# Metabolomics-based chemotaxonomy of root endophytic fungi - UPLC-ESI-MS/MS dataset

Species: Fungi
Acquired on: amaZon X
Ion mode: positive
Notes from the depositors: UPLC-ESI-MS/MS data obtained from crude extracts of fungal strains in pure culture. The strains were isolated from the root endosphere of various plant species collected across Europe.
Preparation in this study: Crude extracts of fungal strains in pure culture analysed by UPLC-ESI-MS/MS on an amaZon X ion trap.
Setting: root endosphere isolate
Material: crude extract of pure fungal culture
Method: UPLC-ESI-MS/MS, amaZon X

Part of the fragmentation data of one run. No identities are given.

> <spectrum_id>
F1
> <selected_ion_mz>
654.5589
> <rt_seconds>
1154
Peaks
186.066 8
196.108 66
196.866 9
197.061 6
200.022 6
210.091 100
214.083 61
228.123 25
281.991 6
314.164 7
328.255 6
399.928 6
414.241 8
426.877 20
427.217 15
428.867 7
436.085 6
441.173 40
442.255 13
459.117 5
527.207 13
528.198 8
537.616 19
540.955 16
541.232 39
542.360 17
543.116 13
609.804 5
616.652 10
625.454 6
625.889 7
626.124 8
629.023 6
639.929 10
640.193 8
650.055 9

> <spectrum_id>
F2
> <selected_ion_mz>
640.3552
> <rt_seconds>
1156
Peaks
186.148 6
196.097 100
197.064 7
210.113 1
214.141 21
215.056 5
232.147 2
296.053 2
314.155 1
315.216 4
332.115 2
396.803 2
398.960 4
426.804 4
427.226 17
428.061 1
445.080 5
445.866 3
467.335 2
492.678 3
526.703 4
527.209 24
528.135 7
534.395 12
546.866 2
570.616 4
579.522 3
612.295 11
612.502 4
613.196 5
614.615 2
621.803 6
622.250 15
622.773 2
626.397 3
636.178 5

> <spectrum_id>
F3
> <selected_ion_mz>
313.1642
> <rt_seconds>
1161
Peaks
109.086 57
111.146 17
120.021 25
122.973 46
137.062 15
195.022 42
212.116 20
219.022 50
220.235 19
251.178 28
258.150 100
265.772 15
267.178 16
270.912 85
272.878 23
277.236 20
283.054 35
283.866 27
284.992 45
291.692 40
293.277 19
293.866 37
295.045 54
295.995 61
296.188 42
296.776 35
310.835 14

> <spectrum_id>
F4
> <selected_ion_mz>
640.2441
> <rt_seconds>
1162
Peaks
177.053 8
186.115 16
196.099 100
197.057 15
214.108 37
239.061 5
300.209 3
314.140 6
315.116 4
327.115 3
383.022 5
427.247 27
428.143 3
431.272 3
445.147 5
463.460 4
511.527 4
512.409 5
513.220 4
527.238 22
528.176 9
529.772 3
539.960 3
555.264 3
577.147 3
595.128 7
595.611 5
603.243 3
606.887 3
612.291 9
617.741 3
621.239 52
622.222 34
622.427 11
623.399 4
636.959 3
